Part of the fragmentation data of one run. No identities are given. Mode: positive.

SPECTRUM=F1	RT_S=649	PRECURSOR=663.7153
607.2750;1.000
551.3076;0.743
618.1322;0.527
619.1656;0.389
552.1655;0.294
405.0218;0.267
584.0220;0.262
322.9282;0.244
366.0776;0.237
426.0530;0.225
358.0840;0.216
523.1508;0.205
431.0225;0.199
441.0234;0.194

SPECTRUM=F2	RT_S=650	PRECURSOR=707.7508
624.1376;1.000
525.0304;0.807
508.0224;0.803
587.3967;0.611
691.3355;0.603
314.1488;0.501
663.3297;0.497
688.3726;0.478
299.8967;0.475
671.2439;0.455
662.8661;0.450
445.3369;0.449
640.6836;0.416
451.2722;0.407

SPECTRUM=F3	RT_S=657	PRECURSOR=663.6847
607.1461;1.000
647.3038;0.867
608.1447;0.592
551.0778;0.592
618.2760;0.558
616.1451;0.530
607.3129;0.502
383.8034;0.406
271.0844;0.396
519.2405;0.363
445.1157;0.345
574.9908;0.343
494.9665;0.307
387.9288;0.277

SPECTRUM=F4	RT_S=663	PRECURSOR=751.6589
273.2097;1.000
614.0845;0.934
735.4048;0.934
733.2939;0.828
552.4598;0.815
720.3979;0.794
558.1180;0.784
438.9286;0.772
738.3178;0.769
584.2406;0.722
733.8365;0.722
414.1181;0.721
668.6196;0.683
654.3657;0.641

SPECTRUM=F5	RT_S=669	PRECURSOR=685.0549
666.5823;1.000
667.5776;0.322
666.7858;0.166
668.6853;0.111
667.8197;0.098
648.4896;0.097
656.6156;0.092
426.1780;0.048

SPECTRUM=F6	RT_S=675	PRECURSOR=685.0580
666.5997;1.000
667.6313;0.483
668.6208;0.149
648.6757;0.131
649.4789;0.054
561.2774;0.049
650.7712;0.049
282.1505;0.048
640.4595;0.046
650.3555;0.042
630.6540;0.042

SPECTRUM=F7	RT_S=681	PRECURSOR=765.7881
569.2010;1.000
747.3843;0.416
570.2504;0.375
748.3416;0.354
485.0219;0.297
681.8885;0.283
689.5532;0.276
741.4280;0.272
746.5135;0.247
465.2094;0.230
298.8968;0.226
418.8029;0.220
601.8973;0.210
721.5461;0.204

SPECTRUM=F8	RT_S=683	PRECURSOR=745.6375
728.5057;1.000
603.4875;0.737
503.1640;0.586
727.7271;0.489
654.3560;0.451
365.9961;0.437
264.8363;0.381
504.0877;0.376
588.9917;0.373
529.1652;0.370
653.3342;0.366
615.9916;0.356
291.8967;0.343
682.2094;0.335

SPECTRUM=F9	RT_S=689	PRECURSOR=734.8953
370.9223;1.000
338.0169;0.510
372.9616;0.297
371.9420;0.213
651.3049;0.113
264.9122;0.108
340.0449;0.103
339.0339;0.092
285.9452;0.091
651.8395;0.079
652.2231;0.069
386.8949;0.066
652.0081;0.066
420.0325;0.061

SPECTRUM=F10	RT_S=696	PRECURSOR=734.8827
572.3273;1.000
439.0222;0.636
337.9945;0.597
651.3488;0.517
715.3616;0.515
584.9280;0.482
654.1857;0.472
651.8781;0.468
239.0531;0.416
718.3684;0.374
677.4676;0.370
319.9918;0.367
340.1155;0.353
392.0534;0.348

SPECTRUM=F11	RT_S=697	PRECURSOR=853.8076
772.3322;1.000
481.1359;0.644
598.3949;0.619
837.4402;0.567
599.4735;0.561
771.4426;0.552
571.2666;0.531
770.6628;0.500
805.4908;0.457
736.2408;0.455
597.4741;0.435
738.4297;0.422
554.9913;0.421
573.3275;0.420

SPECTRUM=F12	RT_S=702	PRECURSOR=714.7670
696.4039;1.000
640.3884;0.479
697.3132;0.438
641.3508;0.285
696.8116;0.082
695.4988;0.055
694.5173;0.047
642.2981;0.043
639.9669;0.043

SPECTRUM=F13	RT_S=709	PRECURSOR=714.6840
696.4005;1.000
697.3718;0.282
640.3107;0.248
433.0112;0.229
695.5077;0.183
698.5521;0.151
641.2076;0.149
697.0876;0.130
426.9613;0.079
645.3820;0.075
575.4525;0.069
312.1156;0.067
642.1744;0.064
669.2030;0.057

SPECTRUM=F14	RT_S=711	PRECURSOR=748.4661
510.0823;1.000
728.4998;0.521
491.1444;0.233
353.1368;0.219
700.3867;0.219
425.2740;0.206
511.1719;0.200
674.2222;0.188
512.1708;0.185
433.9592;0.182
703.1349;0.180
460.2368;0.174
575.2452;0.170
546.2008;0.170

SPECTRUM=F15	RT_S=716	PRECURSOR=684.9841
666.5926;1.000
667.5944;0.420
668.6518;0.149
282.1312;0.075
648.4896;0.064

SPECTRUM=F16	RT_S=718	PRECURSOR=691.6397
674.4702;1.000
523.2726;0.746
645.5228;0.572
675.3135;0.532
459.1470;0.499
448.1469;0.479
645.3670;0.422
391.1154;0.413
654.1470;0.385
231.0219;0.369
255.0531;0.365
504.1880;0.344
436.8755;0.339
322.3046;0.308

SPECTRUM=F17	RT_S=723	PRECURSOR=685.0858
666.6016;1.000
667.6020;0.432
668.6450;0.103
648.6871;0.041

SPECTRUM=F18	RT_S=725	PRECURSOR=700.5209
682.5711;1.000
683.5807;0.483
664.5517;0.206
646.5886;0.081
282.1569;0.061

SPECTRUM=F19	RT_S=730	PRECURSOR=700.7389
682.5781;1.000
683.5220;0.390
664.5938;0.136
684.3887;0.069
683.7439;0.054
665.5497;0.051
664.3234;0.051
281.9858;0.047

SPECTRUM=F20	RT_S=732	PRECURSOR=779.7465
401.1707;1.000
495.0779;0.950
743.2193;0.845
575.3080;0.689
497.1973;0.659
762.1431;0.544
755.2099;0.518
762.4300;0.482
699.2094;0.420
360.9595;0.402
344.8667;0.354
485.9590;0.350
614.3973;0.348
668.0583;0.334

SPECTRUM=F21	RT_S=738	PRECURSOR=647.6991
629.4214;1.000
603.4415;0.443
630.2504;0.406
628.2723;0.395
344.0529;0.369
528.3657;0.365
392.8045;0.317
564.9282;0.248
474.8969;0.245
282.1468;0.242
555.4216;0.241
436.9904;0.225
250.1153;0.219
289.9907;0.189

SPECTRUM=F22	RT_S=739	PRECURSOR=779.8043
760.3368;1.000
505.8968;0.813
279.0540;0.681
433.0217;0.671
659.2988;0.653
715.1786;0.598
770.2427;0.555
504.1156;0.523
545.1158;0.503
454.8972;0.494
590.2095;0.493
711.3376;0.493
498.9909;0.482
551.4036;0.478

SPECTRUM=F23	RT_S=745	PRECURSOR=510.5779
480.2697;1.000
481.2083;0.296
304.0664;0.225
274.1570;0.155
305.0462;0.088
493.2639;0.071
276.1641;0.065
259.0791;0.058
482.2497;0.053
275.1511;0.050
286.0556;0.050
297.9878;0.041
282.9284;0.041
177.9625;0.040

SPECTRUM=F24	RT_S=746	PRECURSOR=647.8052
347.0844;1.000
628.5682;0.914
467.0853;0.729
613.3661;0.657
392.8869;0.612
390.0863;0.581
317.9866;0.560
629.4961;0.538
602.5217;0.511
600.1777;0.488
604.3347;0.468
527.2712;0.466
396.8342;0.454
629.2407;0.418

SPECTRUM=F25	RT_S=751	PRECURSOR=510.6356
480.2669;1.000
481.2048;0.408
304.1220;0.262
234.0588;0.139
482.1878;0.102
274.0906;0.097
177.0334;0.075
324.0551;0.069
178.0749;0.063
483.3712;0.060
276.0878;0.050
286.0283;0.040

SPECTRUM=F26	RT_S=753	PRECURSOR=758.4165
502.1436;1.000
618.4539;0.935
501.2254;0.799
599.3903;0.739
756.6387;0.550
739.4772;0.494
617.4176;0.489
597.2034;0.470
711.1351;0.420
738.6404;0.363
264.9569;0.356
475.2886;0.352
421.1780;0.303
711.6553;0.302

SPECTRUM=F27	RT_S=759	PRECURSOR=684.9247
666.6014;1.000
667.5760;0.393
668.6395;0.114
648.5775;0.078
649.6446;0.064

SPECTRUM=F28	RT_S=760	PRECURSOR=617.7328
340.9281;1.000
600.1997;0.918
254.2091;0.620
518.9282;0.588
312.2405;0.428
238.9905;0.427
195.0219;0.399
388.9280;0.346
325.1471;0.342
573.3028;0.253
340.1154;0.242
282.3027;0.224
281.1155;0.215
232.9283;0.198

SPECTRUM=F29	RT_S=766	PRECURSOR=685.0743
666.6017;1.000
667.5705;0.487
668.6265;0.160
648.5279;0.117
649.5273;0.050
282.1669;0.044

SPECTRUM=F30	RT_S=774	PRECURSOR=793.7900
621.2909;1.000
513.2057;0.891
719.4067;0.648
622.3344;0.530
749.3969;0.407
437.0843;0.406
646.3135;0.380
645.3036;0.379
722.4592;0.374
524.4008;0.366
648.4524;0.363
712.2659;0.347
777.6193;0.346
475.0853;0.326

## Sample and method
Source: Fungi
Acquired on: amaZon X
Preparation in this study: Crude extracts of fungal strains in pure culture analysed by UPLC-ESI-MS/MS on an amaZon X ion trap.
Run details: material: crude extract of pure fungal culture; setting: root endosphere isolate; method: UPLC-ESI-MS/MS, amaZon X
Dataset: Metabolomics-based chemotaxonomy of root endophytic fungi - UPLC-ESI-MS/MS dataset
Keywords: Endophytes, Fungi
